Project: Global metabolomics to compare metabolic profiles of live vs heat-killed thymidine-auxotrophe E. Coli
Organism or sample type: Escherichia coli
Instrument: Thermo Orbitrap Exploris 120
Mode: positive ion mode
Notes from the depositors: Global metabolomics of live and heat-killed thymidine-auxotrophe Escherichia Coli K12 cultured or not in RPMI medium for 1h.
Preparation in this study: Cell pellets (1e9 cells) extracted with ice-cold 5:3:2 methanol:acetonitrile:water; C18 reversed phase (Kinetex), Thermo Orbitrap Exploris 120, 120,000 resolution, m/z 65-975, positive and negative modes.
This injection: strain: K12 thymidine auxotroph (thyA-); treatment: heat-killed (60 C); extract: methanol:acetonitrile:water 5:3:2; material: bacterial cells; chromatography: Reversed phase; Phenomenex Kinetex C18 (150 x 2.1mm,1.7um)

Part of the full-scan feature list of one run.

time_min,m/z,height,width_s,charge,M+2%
2.74,97.076,4.2e5,12,-,-
2.74,111.092,3.1e5,14,-,-
2.74,634.445,2.4e5,12,1,-
2.74,482.405,8.4e4,6,-,-
2.74,175.098,7.9e4,2,-,-
2.74,733.558,5.8e4,51,-,-
2.74,409.293,5.3e4,2,-,-
2.74,164.118,4.8e4,14,-,-
2.74,215.983,4.4e4,22,-,-
2.74,91.009,3.7e4,10,-,-
2.74,663.454,4.3e5,17,1,-
2.74,438.379,9.2e4,6,-,-
2.74,686.201,5.1e4,24,-,-
2.74,114.017,1.2e5,25,-,-
2.74,394.353,8.7e4,7,-,-
2.74,277.910,4.4e4,17,-,-
2.74,114.091,3.3e4,24,-,-
2.75,314.305,4.7e5,2,1,-
2.75,211.946,4.3e4,33,-,-
2.75,298.882,3.8e4,23,-,-
2.75,208.021,3.7e4,9,-,-
2.75,388.394,3.6e4,5,-,-
2.75,139.988,5.9e5,73,-,-
2.75,708.512,5.7e5,16,1,-
2.75,133.033,7.6e4,4,-,-
2.75,399.308,5.1e4,10,-,-
2.75,176.952,3.7e4,28,-,-
2.76,238.907,1.2e5,35,-,-
2.76,637.405,1.5e5,6,1,-
2.76,110.522,1.2e5,2,-,-
2.76,425.288,4.5e4,2,-,-
2.76,566.889,3.7e4,5,-,-
2.76,499.372,3.7e4,2,-,-
2.77,731.492,1.9e5,15,1,-
2.77,111.519,1.4e5,32,-,-
2.77,505.327,1.2e5,5,1,-
2.77,583.578,4.8e4,15,-,-
2.77,224.992,3.4e4,15,-,-
2.77,100.510,3.4e5,37,-,-
2.77,110.521,1.1e5,1,-,-
2.77,483.345,9.5e4,4,-,-
2.77,615.423,8.8e4,6,1,-
2.77,710.518,7.7e4,14,-,-
2.77,469.329,6.4e4,6,-,-
2.77,91.008,5.0e4,1,-,-
2.78,133.033,6.7e4,2,-,-
2.78,350.327,6.6e4,6,-,-
2.78,98.014,6.1e4,15,-,-
2.78,181.988,5.5e4,24,-,-
2.78,108.518,4.6e4,14,-,-
2.78,364.853,3.9e4,30,-,-
2.78,113.017,4.5e5,52,-,-
2.78,175.098,7.2e4,2,-,-
2.78,113.519,4.0e4,15,-,-
2.79,554.176,7.3e5,2,1,23
2.79,110.522,1.6e5,2,-,-
2.79,582.207,9.6e4,2,-,-
2.79,296.866,7.6e4,26,-,-
2.79,491.311,6.3e4,4,-,-
2.79,119.528,6.0e4,24,-,-
2.79,519.139,4.9e4,1,-,-
2.79,143.981,4.2e4,30,-,-
2.79,220.866,4.1e4,34,-,-
2.79,180.990,4.1e4,14,-,-
2.79,559.132,3.8e5,2,1,26
2.79,371.101,1.9e5,2,1,-
2.79,732.555,1.0e5,38,-,-
2.79,537.150,8.7e4,1,-,-
2.79,698.521,7.4e4,3,-,-
2.79,704.479,7.1e4,3,-,-
2.79,621.374,7.0e4,4,-,-
2.79,181.014,5.5e4,34,-,-
2.79,207.018,4.5e5,47,-,-
2.79,112.520,2.9e5,42,-,-
2.79,361.234,1.3e5,2,-,-
2.79,383.216,8.7e4,2,-,-
2.79,100.014,5.1e4,2,-,-
2.79,155.118,3.4e4,8,-,-
2.80,660.460,1.4e5,8,1,-
2.80,193.145,4.9e4,7,-,-
2.80,91.008,4.3e4,3,-,-
2.80,169.108,4.3e4,5,-,-
2.80,354.932,4.1e4,15,-,-
2.80,208.119,4.0e4,11,-,-
2.80,243.135,3.6e4,6,-,-
2.80,111.522,7.1e5,51,-,-
2.80,174.957,1.1e5,28,-,-
2.80,376.319,3.5e4,3,-,-
2.81,132.531,5.4e5,46,-,-
2.81,91.505,2.4e5,33,-,-
2.81,132.035,1.5e5,35,-,-
2.81,133.033,6.0e4,2,-,-
2.81,167.986,4.5e4,29,-,-
2.81,736.544,3.9e4,18,-,-
2.81,209.946,3.6e4,12,-,-
2.81,699.524,3.3e4,2,-,-
2.81,703.476,1.6e5,4,-,-
2.81,156.991,1.0e5,59,-,-
2.81,682.442,5.0e4,9,-,-
2.81,270.316,3.9e4,13,-,-
2.82,256.263,8.1e5,2,1,-
2.82,182.962,4.6e4,21,-,-
2.82,308.816,3.3e4,14,-,-
2.82,178.991,3.3e4,18,-,-
2.82,120.026,8.5e4,25,-,-
2.82,769.338,6.8e4,2,-,-
2.82,97.515,3.8e4,7,-,-
2.83,776.441,4.9e5,2,1,10
2.83,748.409,4.6e5,2,1,9
2.83,731.383,2.1e5,2,1,-
2.83,355.282,1.0e5,3,-,-
2.83,799.420,7.8e4,2,1,-
2.83,228.008,7.4e4,72,-,-
2.83,184.002,7.3e4,38,-,-
2.83,83.708,4.5e4,1,-,-
2.83,141.983,2.3e5,73,-,-
2.83,158.986,5.1e4,20,-,-
2.83,100.014,4.6e4,2,-,-
2.83,441.301,4.2e4,1,-,-
2.83,221.994,3.5e4,8,-,-
2.83,99.512,9.4e5,55,-,-
2.83,175.098,9.6e4,1,-,-
2.83,74.060,7.1e4,5,-,-
2.83,118.528,5.1e4,11,-,-
2.83,101.509,4.8e4,36,-,-
2.84,110.071,7.6e5,5,-,-
2.84,101.071,6.0e5,5,-,-
2.84,128.118,6.0e5,2,-,-
2.84,97.076,4.5e5,5,-,-
2.84,140.082,4.4e5,1,-,-
2.84,122.071,3.6e5,1,-,-
2.84,112.087,3.5e5,5,-,-
2.84,101.035,3.4e5,1,-,-
2.84,111.092,3.2e5,5,-,-
2.84,87.092,2.9e5,5,-,-
2.84,136.087,2.4e5,1,-,-
2.84,138.103,2.2e5,4,-,-
2.84,123.079,2.2e5,1,-,-
2.84,115.050,1.6e5,1,-,-
2.84,129.066,1.6e5,2,-,-
2.84,95.061,1.2e5,4,-,-
2.84,142.098,1.1e5,1,-,-
2.84,131.082,1.1e5,2,-,-
2.84,169.145,1.0e5,6,-,-
2.84,107.061,1.0e5,2,-,-
2.84,134.071,4.5e4,19,-,-
2.84,333.300,4.4e4,3,-,-
2.84,96.056,4.3e4,6,-,-
2.84,108.056,4.2e4,5,-,-
2.84,119.082,4.2e4,1,-,-
2.84,135.079,4.1e4,20,-,-
2.84,206.104,3.7e4,3,-,-
2.84,221.151,3.6e4,5,-,-
2.84,126.103,5.9e5,5,-,-
2.84,209.013,1.6e5,42,-,-
2.84,99.092,1.4e5,1,-,-
2.84,140.118,1.3e5,1,-,-
2.84,113.107,1.0e5,5,-,-
2.84,137.082,8.1e4,5,-,-
2.84,72.081,4.1e4,17,-,-
2.84,130.098,3.6e4,5,-,-
2.85,695.447,1.2e5,7,-,-
2.85,698.606,8.7e4,13,-,-
2.85,690.491,7.1e4,6,-,-
2.85,549.353,6.4e4,5,-,-
2.85,456.221,4.7e4,18,-,-
2.85,159.969,4.5e4,17,-,-
2.85,772.688,4.0e4,31,-,-
2.85,673.465,3.9e4,6,-,-
2.85,789.233,3.7e4,14,-,-
2.85,162.907,2.6e5,66,-,-
2.85,699.609,2.1e5,15,-,-
2.85,719.584,1.1e5,13,-,-
2.85,691.582,9.8e4,15,-,-
2.85,172.956,6.6e4,15,-,-
2.85,721.591,6.2e4,14,-,-
2.85,690.579,5.0e4,14,-,-
2.85,222.954,3.5e4,10,-,-
2.86,90.507,6.6e5,44,-,-
2.86,280.097,4.3e4,11,-,-
2.86,277.910,4.1e4,12,-,-
2.86,163.907,3.7e4,51,-,-
2.86,91.009,3.6e4,22,-,-
2.86,176.954,3.5e4,2,-,-
2.86,696.451,4.8e4,6,-,-
2.87,88.509,3.6e4,3,-,-
2.87,563.369,1.1e5,5,-,-
2.87,769.360,7.2e4,2,-,-
2.88,110.522,1.6e5,6,-,-
2.88,165.991,1.1e5,40,-,-
2.88,717.578,9.1e4,12,1,-
2.88,764.404,5.0e4,1,-,-
2.88,294.866,3.9e4,13,-,-
2.88,208.021,3.6e4,15,-,-
2.88,691.495,3.5e4,5,-,-
2.88,188.979,1.3e5,69,-,-
2.88,694.592,9.6e4,14,-,-
2.88,133.033,6.1e4,4,-,-
2.88,117.066,3.6e4,20,-,-
2.88,572.418,3.6e4,2,-,-
2.88,697.602,2.9e5,15,-,-
2.88,240.903,5.5e4,30,-,-
2.88,541.387,4.9e4,4,-,-
2.88,550.406,4.0e4,2,-,-
2.88,242.925,3.3e4,7,-,-
2.89,186.981,8.0e5,74,-,-
2.89,226.012,1.8e5,73,-,-
2.89,143.959,1.3e5,75,-,-
2.89,224.988,6.3e4,17,-,-
2.89,715.571,5.4e4,18,-,-
2.89,130.522,3.6e4,8,-,-
2.89,133.530,8.2e4,31,-,-
2.89,232.182,6.8e4,2,-,-
2.89,558.413,5.6e4,5,-,-
2.89,788.233,4.8e4,34,-,-
2.89,664.492,3.7e4,10,-,-
2.89,739.560,3.6e4,12,-,-
2.89,84.064,3.5e4,6,-,-
2.90,695.596,2.7e5,16,1,-
2.90,175.098,9.2e4,3,-,-
2.90,539.349,4.7e4,2,-,-
2.90,741.566,3.9e4,12,-,-
2.90,564.371,3.6e4,6,-,-
2.90,563.335,2.0e5,4,1,-
2.90,586.410,1.2e5,4,1,-
2.90,689.576,5.5e4,14,-,-
2.90,469.329,5.2e4,6,-,-
2.90,145.954,5.1e4,58,-,-
2.91,423.287,1.5e5,3,1,-
2.91,445.269,1.0e5,2,-,-
2.91,558.379,1.3e5,2,-,-
2.91,687.569,4.8e4,15,-,-
2.91,716.574,3.4e4,13,-,-
2.91,148.935,3.3e4,4,-,-
2.92,434.245,3.3e4,13,-,-
2.92,175.098,1.2e5,2,-,-
2.92,354.337,9.6e4,2,-,-
2.92,679.416,7.0e4,4,-,-
2.92,76.039,5.3e4,15,-,-
2.92,447.347,4.9e4,4,-,-
2.92,183.124,4.3e4,20,-,-
2.92,678.507,3.8e4,20,-,-
2.92,206.104,3.5e4,14,-,-
2.92,197.103,3.4e4,9,-,-
2.92,399.394,3.3e4,1,-,-
2.92,376.319,2.4e5,2,1,-
2.92,692.586,6.7e4,12,-,-
2.92,772.274,4.6e4,36,-,-
2.92,100.014,4.3e4,7,-,-
2.92,113.519,4.0e4,8,-,-
2.92,336.326,3.6e4,2,-,-
2.93,693.589,1.5e5,16,-,-
2.93,578.382,8.2e4,5,-,-
2.93,193.145,4.2e4,11,-,-
2.93,169.108,3.5e4,6,-,-
2.93,408.309,2.4e5,2,1,-
2.93,209.154,4.3e4,2,-,-
2.93,452.395,4.1e4,4,-,-
2.93,506.379,3.9e4,1,-,-
2.94,226.180,1.4e5,2,-,-
2.94,228.196,9.7e4,2,-,-
2.94,431.384,5.2e4,2,-,-
2.95,126.103,5.5e5,4,-,-
2.95,128.118,5.2e5,4,-,-
2.95,87.092,2.7e5,4,-,-
2.95,142.134,4.1e4,11,-,-
2.95,527.371,5.5e4,4,-,-
2.96,628.500,4.7e4,2,-,-
2.97,311.126,1.6e5,3,-,-
2.97,713.584,8.0e4,17,-,-
2.97,692.513,6.1e4,16,-,-
2.97,712.581,5.0e4,14,-,-
2.97,732.481,3.8e4,2,-,-
2.97,192.138,3.4e4,38,-,-
2.97,748.534,1.0e5,8,-,-
2.97,753.489,8.2e4,6,1,-
2.97,584.474,8.0e4,2,-,-
2.97,539.311,4.1e4,2,-,-
2.97,727.526,3.6e4,2,-,-
2.97,715.591,9.3e4,19,-,-
2.97,681.344,6.8e4,2,1,-
2.97,379.114,4.1e4,3,-,-
2.98,716.595,7.7e4,15,-,-
2.98,540.447,8.3e4,2,1,-
2.99,169.108,3.9e4,9,-,-
2.99,749.536,3.4e4,5,-,-
2.99,235.167,3.3e4,3,-,-
2.99,175.098,1.2e5,2,-,-
2.99,228.196,1.1e5,2,-,-
2.99,244.191,6.9e4,2,-,-
2.99,227.104,3.4e4,4,-,-
3.00,496.421,9.0e4,2,-,-
3.00,734.471,4.1e4,26,-,-
3.00,710.574,4.4e4,12,-,-
3.01,724.621,1.7e5,20,-,-
3.01,720.608,9.2e4,22,-,-
3.01,423.287,4.4e4,2,-,-
3.01,457.350,5.6e4,2,-,-
3.01,711.578,5.3e4,18,-,-
3.01,124.051,3.8e4,4,-,-
3.01,133.033,3.7e4,1,-,-
3.02,725.624,4.3e5,19,1,-
3.02,452.395,7.5e4,2,-,-
3.02,413.324,8.8e4,2,-,-
3.02,408.368,7.7e4,2,-,-
3.02,616.455,1.0e5,5,1,-
3.02,585.413,5.5e4,6,-,-
3.02,716.212,3.6e4,3,-,-
3.03,723.618,3.7e5,19,-,-
3.03,722.615,1.7e5,15,-,-
3.03,717.598,1.2e5,17,1,-
3.03,621.411,8.6e4,5,1,-
3.03,607.395,8.2e4,5,1,-
3.03,708.567,3.7e4,14,-,-
3.03,727.631,2.8e5,18,-,-
3.03,714.588,7.2e4,11,-,-
3.03,369.298,7.0e4,3,-,-
3.03,709.571,4.6e4,18,-,-
3.04,640.195,1.2e5,7,1,39
3.04,364.342,5.4e4,2,-,-
3.04,475.316,3.6e4,3,-,-
3.05,721.611,2.3e5,18,-,-
3.05,393.206,1.8e5,2,1,18
3.05,719.605,1.5e5,16,-,-
3.05,415.188,1.8e5,2,1,-
3.05,741.587,5.6e4,15,-,-
3.05,771.595,3.9e4,16,-,-
3.05,687.443,3.6e4,5,-,-
3.06,213.142,7.6e5,69,-,-
3.06,395.220,3.3e5,3,1,38
3.06,747.607,2.0e5,14,-,-
3.06,745.599,1.8e5,19,1,-
3.06,743.593,1.0e5,9,-,-
3.06,133.033,4.8e4,1,-,-
3.06,737.573,4.7e4,4,1,108
3.06,808.584,3.8e4,3,-,-
3.06,343.131,2.9e5,2,1,-
3.06,140.068,2.8e5,4,-,-
3.06,712.489,1.4e5,18,1,23
3.06,738.505,1.1e5,17,1,-
3.06,735.662,8.3e4,4,1,-
3.06,353.230,7.5e4,4,-,-
3.06,769.588,6.1e4,16,-,-
3.06,767.582,5.3e4,13,-,-
3.06,411.119,4.6e4,6,-,-
3.06,315.110,4.6e4,2,-,-
3.06,384.158,4.2e4,3,-,-
3.06,113.519,3.8e4,14,-,-
3.06,90.977,8.9e5,2,-,-
3.06,649.372,1.5e5,2,1,-
3.06,749.613,1.2e5,15,-,-
3.06,735.566,4.0e4,9,-,-
3.06,822.599,3.9e4,2,-,-
3.06,765.575,3.7e4,15,-,-
3.06,740.583,3.6e4,13,-,-
3.06,477.150,3.4e4,2,-,-
3.07,411.168,4.9e4,6,-,-
3.07,545.346,3.8e4,2,-,-
3.07,301.075,8.5e4,5,-,-
3.07,110.522,6.6e4,5,-,-
3.07,706.561,3.4e4,16,-,-
3.08,748.610,4.9e4,18,-,-
3.08,427.267,4.9e4,11,-,-
3.08,566.176,3.3e4,4,-,-
3.08,519.308,6.8e4,2,1,-
3.08,645.150,3.4e4,6,-,-
3.09,406.329,1.2e5,4,1,-
3.09,742.590,4.1e4,15,-,-
3.09,750.552,3.7e4,6,-,-
3.09,422.324,2.0e5,3,1,-
3.09,400.342,4.4e4,4,-,-
3.10,380.209,1.7e5,2,1,37
3.11,749.549,6.2e4,5,-,-
3.11,126.066,3.5e4,3,-,-
3.12,133.033,4.8e4,2,-,-
3.13,553.390,6.7e5,5,1,5
3.13,531.408,2.5e5,5,-,-
3.13,811.531,5.8e4,8,-,-
3.13,760.487,4.2e4,22,-,-
3.14,576.466,8.0e4,6,1,-
3.14,714.214,7.3e4,7,1,37
3.14,806.576,6.9e4,8,1,-
3.14,569.385,5.3e4,4,-,-
3.14,407.436,3.4e4,7,-,-
3.15,716.523,2.4e5,21,1,-
3.15,532.411,1.0e5,5,-,-
3.15,226.951,9.4e5,2,-,-
3.15,733.519,4.8e4,2,2,-
3.15,175.098,9.5e4,1,-,-
3.16,674.497,9.3e4,6,-,-
3.16,679.453,6.6e4,5,-,-
3.16,711.505,5.9e4,2,2,-
3.18,689.493,9.1e4,2,-,-
3.18,675.500,3.4e4,5,-,-
3.18,342.337,1.3e5,2,-,-
3.18,133.033,4.0e4,7,-,-
3.19,669.957,5.3e4,2,-,-
3.19,667.479,9.4e4,2,2,-
3.20,537.395,4.3e4,14,-,-
3.20,387.180,2.9e5,15,1,-
